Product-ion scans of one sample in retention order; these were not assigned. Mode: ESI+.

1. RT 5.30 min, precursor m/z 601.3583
601.356 ... 1000
584.333 ... 168
543.314 ... 122
542.315 ... 285
520.332 ... 147
504.197 ... 110
477.291 ... 141
460.233 ... 122
313.012 ... 172
209.133 ... 227

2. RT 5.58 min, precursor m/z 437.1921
437.191 ... 1000
398.197 ... 87
379.175 ... 155
343.186 ... 93
302.893 ... 93
266.112 ... 91
225.030 ... 113
146.156 ... 99
126.020 ... 85
85.038 ... 93

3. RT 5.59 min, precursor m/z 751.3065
667.068 ... 126
439.200 ... 271
438.194 ... 210
437.192 ... 1000
351.183 ... 130
337.109 ... 147
335.140 ... 120
322.181 ... 143
321.047 ... 128
143.079 ... 140

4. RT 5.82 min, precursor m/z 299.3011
283.282 ... 263
282.275 ... 1000
184.084 ... 84
181.094 ... 82
157.952 ... 113
156.086 ... 82
150.058 ... 95
140.101 ... 85
121.088 ... 124
91.043 ... 107

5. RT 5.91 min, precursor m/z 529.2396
529.237 ... 236
512.238 ... 314
511.227 ... 871
484.240 ... 152
483.234 ... 1000
482.554 ... 113
366.037 ... 109
357.172 ... 109
265.979 ... 109
104.111 ... 107

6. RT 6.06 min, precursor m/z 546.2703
528.229 ... 111
496.235 ... 184
380.221 ... 171
214.006 ... 110
203.138 ... 115
188.063 ... 115
184.064 ... 1000
162.125 ... 133
124.922 ... 140
86.079 ... 113

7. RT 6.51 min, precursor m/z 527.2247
527.223 ... 1000
511.228 ... 125
461.138 ... 105
460.374 ... 102
453.897 ... 115
425.182 ... 102
209.065 ... 100
184.068 ... 165
168.076 ... 104
89.048 ... 117

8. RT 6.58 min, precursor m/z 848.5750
533.133 ... 59
506.348 ... 89
505.346 ... 228
504.341 ... 1000
504.233 ... 82
501.063 ... 69
445.264 ... 272
423.214 ... 60
106.068 ... 68
104.095 ... 171

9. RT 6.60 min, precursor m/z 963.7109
963.723 ... 241
637.285 ... 163
504.341 ... 417
496.374 ... 182
483.363 ... 222
482.359 ... 1000
446.276 ... 186
233.165 ... 146
175.126 ... 231
104.094 ... 214

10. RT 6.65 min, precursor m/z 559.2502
541.234 ... 362
528.225 ... 411
527.221 ... 1000
499.228 ... 503
445.265 ... 371
418.185 ... 281
417.183 ... 466
377.190 ... 267
373.192 ... 546
313.265 ... 426

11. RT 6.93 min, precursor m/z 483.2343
483.234 ... 1000
413.191 ... 99
387.177 ... 107
207.098 ... 87
184.062 ... 217
176.035 ... 97
174.101 ... 84
140.037 ... 87
104.097 ... 268
98.971 ... 87

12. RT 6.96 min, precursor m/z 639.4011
639.405 ... 1000
621.419 ... 141
529.302 ... 145
470.288 ... 130
445.248 ... 171
406.226 ... 134
388.248 ... 153
305.135 ... 134
290.908 ... 145
261.148 ... 134

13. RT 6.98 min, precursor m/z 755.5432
405.228 ... 218
393.236 ... 344
390.267 ... 234
389.266 ... 701
372.254 ... 260
371.254 ... 1000
327.379 ... 135
207.095 ... 146
167.970 ... 137
149.049 ... 141

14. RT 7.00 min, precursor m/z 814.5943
511.296 ... 129
488.307 ... 184
467.332 ... 331
466.326 ... 1000
448.318 ... 161
445.264 ... 315
350.276 ... 277
349.270 ... 692
312.321 ... 165
294.311 ... 124

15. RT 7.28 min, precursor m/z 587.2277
587.228 ... 1000
543.233 ... 163
527.208 ... 155
499.223 ... 223
440.269 ... 198
381.243 ... 217
249.001 ... 136
152.000 ... 161
143.074 ... 147
131.071 ... 153

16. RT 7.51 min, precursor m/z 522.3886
522.391 ... 417
378.297 ... 160
365.106 ... 153
338.204 ... 155
240.091 ... 391
184.067 ... 1000
181.018 ... 507
124.989 ... 530
104.094 ... 764
53.922 ... 181

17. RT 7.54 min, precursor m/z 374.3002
351.676 ... 116
321.239 ... 191
315.268 ... 116
179.135 ... 1000
150.087 ... 133
135.069 ... 258
133.090 ... 162
132.862 ... 115
123.070 ... 413
95.074 ... 115

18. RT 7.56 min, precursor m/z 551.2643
551.267 ... 1000
533.256 ... 181
463.267 ... 153
366.715 ... 204
301.248 ... 200
299.055 ... 160
215.113 ... 150
212.158 ... 305
162.834 ... 195
161.008 ... 155

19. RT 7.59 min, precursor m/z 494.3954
494.397 ... 586
477.400 ... 179
476.381 ... 293
329.166 ... 155
317.205 ... 157
168.070 ... 1000
151.062 ... 157
150.058 ... 274
143.074 ... 169
109.996 ... 162

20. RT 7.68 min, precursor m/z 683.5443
437.232 ... 35
355.269 ... 48
355.224 ... 72
354.266 ... 303
353.334 ... 37
353.263 ... 1000
352.236 ... 48
351.225 ... 158
335.828 ... 34
223.108 ... 35

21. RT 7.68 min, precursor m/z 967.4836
728.464 ... 139
640.396 ... 142
577.214 ... 137
574.938 ... 146
549.175 ... 137
496.239 ... 566
495.353 ... 135
495.235 ... 1000
431.167 ... 132
392.794 ... 160

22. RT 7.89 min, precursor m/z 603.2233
603.221 ... 1000
549.207 ... 283
545.215 ... 298
529.188 ... 343
528.208 ... 537
527.204 ... 895
525.192 ... 285
500.221 ... 749
499.205 ... 801
498.202 ... 983

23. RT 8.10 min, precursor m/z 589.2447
589.244 ... 1000
533.254 ... 306
532.243 ... 74
531.236 ... 99
530.234 ... 112
529.222 ... 111
513.228 ... 69
487.233 ... 81
485.233 ... 124
460.225 ... 76

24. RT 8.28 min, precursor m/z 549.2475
549.247 ... 1000
521.253 ... 642
504.241 ... 204
503.247 ... 681
489.222 ... 137
478.268 ... 220
477.256 ... 230
477.220 ... 440
476.217 ... 556
475.208 ... 165

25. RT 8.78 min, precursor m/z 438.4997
438.502 ... 1000
349.234 ... 76
233.151 ... 78
224.014 ... 76
184.881 ... 79
149.125 ... 106
135.103 ... 98
123.074 ... 82
103.996 ... 103
85.086 ... 81

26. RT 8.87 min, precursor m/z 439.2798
439.278 ... 1000
392.439 ... 260
319.805 ... 236
239.083 ... 220
232.102 ... 321
191.046 ... 220
186.217 ... 455
185.005 ... 301
109.954 ... 252
109.051 ... 211

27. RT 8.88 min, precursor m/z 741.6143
741.614 ... 1000
440.388 ... 82
439.388 ... 168
425.738 ... 52
381.321 ... 152
380.312 ... 345
367.780 ... 65
183.109 ... 51
151.007 ... 52
116.058 ... 102

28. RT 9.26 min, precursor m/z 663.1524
660.242 ... 193
423.233 ... 145
387.212 ... 149
351.282 ... 410
350.278 ... 1000
349.271 ... 273
293.207 ... 205
233.016 ... 139
189.084 ... 159
179.136 ... 197

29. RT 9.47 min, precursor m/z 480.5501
480.550 ... 1000
447.125 ... 137
423.221 ... 165
337.097 ... 173
299.044 ... 150
283.279 ... 141
237.113 ... 137
233.144 ... 139
214.003 ... 141
184.878 ... 315

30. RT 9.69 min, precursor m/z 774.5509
774.550 ... 1000
696.823 ... 102
522.325 ... 102
509.412 ... 93
486.666 ... 98
461.075 ... 89
440.334 ... 90
374.730 ... 132
256.815 ... 127
184.064 ... 129

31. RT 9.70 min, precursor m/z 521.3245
521.322 ... 673
519.282 ... 142
441.373 ... 158
390.261 ... 151
309.103 ... 132
218.914 ... 187
175.031 ... 146
147.006 ... 251
144.938 ... 288
142.930 ... 1000

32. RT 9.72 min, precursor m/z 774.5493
774.549 ... 1000
771.533 ... 76
508.578 ... 54
494.303 ... 70
490.654 ... 64
488.653 ... 84
374.736 ... 83
307.007 ... 70
254.817 ... 88
184.066 ... 98

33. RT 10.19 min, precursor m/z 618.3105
615.582 ... 181
570.533 ... 142
522.328 ... 352
521.325 ... 1000
420.386 ... 169
334.271 ... 144
331.175 ... 137
318.776 ... 165
175.142 ... 142
142.932 ... 265

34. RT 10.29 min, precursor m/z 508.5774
508.580 ... 684
264.263 ... 183
242.844 ... 167
209.205 ... 233
208.201 ... 1000
196.199 ... 158
147.044 ... 165
133.079 ... 153
125.013 ... 167
97.054 ... 162

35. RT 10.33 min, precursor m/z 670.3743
670.372 ... 1000
551.433 ... 173
550.424 ... 370
487.357 ... 125
435.301 ... 132
340.232 ... 175
327.200 ... 140
142.926 ... 152
97.013 ... 140
80.934 ... 132

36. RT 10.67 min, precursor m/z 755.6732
490.656 ... 505
488.660 ... 720
487.697 ... 226
486.655 ... 252
434.689 ... 503
432.692 ... 1000
430.693 ... 432
374.735 ... 209
372.732 ... 331
256.816 ... 325

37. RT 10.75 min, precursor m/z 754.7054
637.487 ... 277
492.657 ... 208
490.653 ... 744
488.656 ... 1000
486.656 ... 212
434.697 ... 503
432.695 ... 582
430.697 ... 303
372.727 ... 266
256.813 ... 289

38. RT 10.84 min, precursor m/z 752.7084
637.481 ... 746
490.651 ... 543
488.656 ... 395
486.651 ... 435
483.700 ... 326
432.692 ... 664
430.696 ... 1000
428.695 ... 501
427.733 ... 385
370.731 ... 333

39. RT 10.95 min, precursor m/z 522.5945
522.595 ... 1000
520.575 ... 96
364.236 ... 89
296.337 ... 86
259.006 ... 87
255.124 ... 94
233.020 ... 101
140.896 ... 94
118.109 ... 91
82.932 ... 112

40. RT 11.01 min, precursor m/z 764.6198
606.565 ... 456
552.601 ... 557
550.608 ... 485
548.612 ... 1000
490.653 ... 524
486.652 ... 368
432.688 ... 713
430.699 ... 603
372.738 ... 371
196.857 ... 378

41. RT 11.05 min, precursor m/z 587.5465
587.544 ... 1000
491.246 ... 122
459.330 ... 145
414.184 ... 125
352.113 ... 137
256.814 ... 137
254.019 ... 127
229.940 ... 114
179.058 ... 147
151.001 ... 186

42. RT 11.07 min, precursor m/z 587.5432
587.546 ... 1000
548.222 ... 138
513.005 ... 135
445.930 ... 135
426.222 ... 138
334.233 ... 144
262.988 ... 147
256.820 ... 156
254.829 ... 158
196.856 ... 248

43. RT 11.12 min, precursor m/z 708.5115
664.457 ... 336
663.453 ... 572
609.392 ... 120
608.390 ... 242
607.393 ... 1000
552.337 ... 268
551.328 ... 618
496.270 ... 278
495.265 ... 542
314.768 ... 102

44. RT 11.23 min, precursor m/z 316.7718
256.120 ... 777
251.113 ... 570
213.106 ... 1000
211.148 ... 512
200.877 ... 496
195.012 ... 504
157.079 ... 537
123.067 ... 512
107.050 ... 496
80.932 ... 926

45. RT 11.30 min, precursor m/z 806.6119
806.615 ... 1000
799.780 ... 157
555.060 ... 154
441.189 ... 145
430.688 ... 171
208.878 ... 145
205.114 ... 149
172.032 ... 178
166.090 ... 186
143.072 ... 159

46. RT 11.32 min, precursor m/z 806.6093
806.612 ... 1000
446.671 ... 79
432.692 ... 125
432.253 ... 77
372.729 ... 79
333.039 ... 82
315.183 ... 92
254.824 ... 77
184.984 ... 74
117.074 ... 77

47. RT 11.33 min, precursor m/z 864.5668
808.620 ... 167
807.619 ... 530
806.609 ... 1000
546.601 ... 184
542.643 ... 159
430.694 ... 150
312.780 ... 138
263.208 ... 129
239.076 ... 136
173.063 ... 135

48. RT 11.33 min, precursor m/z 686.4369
686.432 ... 1000
330.917 ... 278
321.161 ... 310
312.787 ... 310
256.815 ... 386
254.816 ... 287
211.085 ... 283
147.000 ... 291
145.064 ... 314
138.896 ... 296

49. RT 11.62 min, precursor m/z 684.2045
431.090 ... 306
429.088 ... 1000
361.024 ... 328
359.027 ... 552
356.069 ... 446
355.067 ... 665
299.057 ... 521
287.004 ... 306
240.108 ... 279
239.090 ... 623

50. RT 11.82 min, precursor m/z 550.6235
550.628 ... 1000
433.117 ... 151
282.303 ... 158
281.125 ... 160
254.819 ... 191
196.857 ... 226
184.881 ... 158
161.121 ... 148
148.005 ... 153
140.895 ... 151

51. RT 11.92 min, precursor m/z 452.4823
452.481 ... 1000
281.116 ... 101
228.223 ... 107
191.024 ... 95
184.884 ... 98
173.116 ... 105
147.032 ... 102
140.909 ... 96
133.094 ... 95
104.992 ... 102

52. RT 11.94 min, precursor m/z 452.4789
452.482 ... 1000
318.087 ... 104
306.818 ... 101
256.249 ... 101
228.218 ... 101
201.204 ... 110
164.908 ... 104
164.120 ... 107
161.012 ... 110
80.935 ... 97

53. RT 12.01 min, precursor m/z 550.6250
550.625 ... 1000
436.320 ... 75
367.159 ... 78
231.777 ... 76
198.861 ... 81
168.961 ... 78
147.997 ... 101
146.033 ... 76
140.897 ... 86
67.048 ... 84

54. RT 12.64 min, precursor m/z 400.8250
399.308 ... 1000
399.275 ... 361
254.817 ... 176
237.105 ... 211
216.913 ... 153
175.104 ... 155
168.029 ... 167
156.121 ... 157
151.996 ... 167
130.147 ... 151

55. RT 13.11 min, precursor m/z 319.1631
319.164 ... 1000
278.135 ... 178
263.118 ... 94
262.112 ... 97
261.113 ... 127
238.103 ... 138
237.108 ... 258
213.109 ... 287
201.063 ... 83
146.168 ... 91

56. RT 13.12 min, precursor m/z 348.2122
248.146 ... 300
231.138 ... 197
231.114 ... 191
230.136 ... 437
225.111 ... 236
207.125 ... 177
206.134 ... 588
189.104 ... 262
165.104 ... 302
148.077 ... 1000

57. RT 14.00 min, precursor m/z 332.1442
323.850 ... 114
296.910 ... 89
217.083 ... 99
174.001 ... 124
173.168 ... 108
150.055 ... 234
149.049 ... 1000
106.029 ... 139
105.022 ... 644
77.023 ... 158

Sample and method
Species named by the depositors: Porites
MS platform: maXis
Sample: method: maXis QTOF
Title: Coral Interface Metabolomics
Tags: Coral
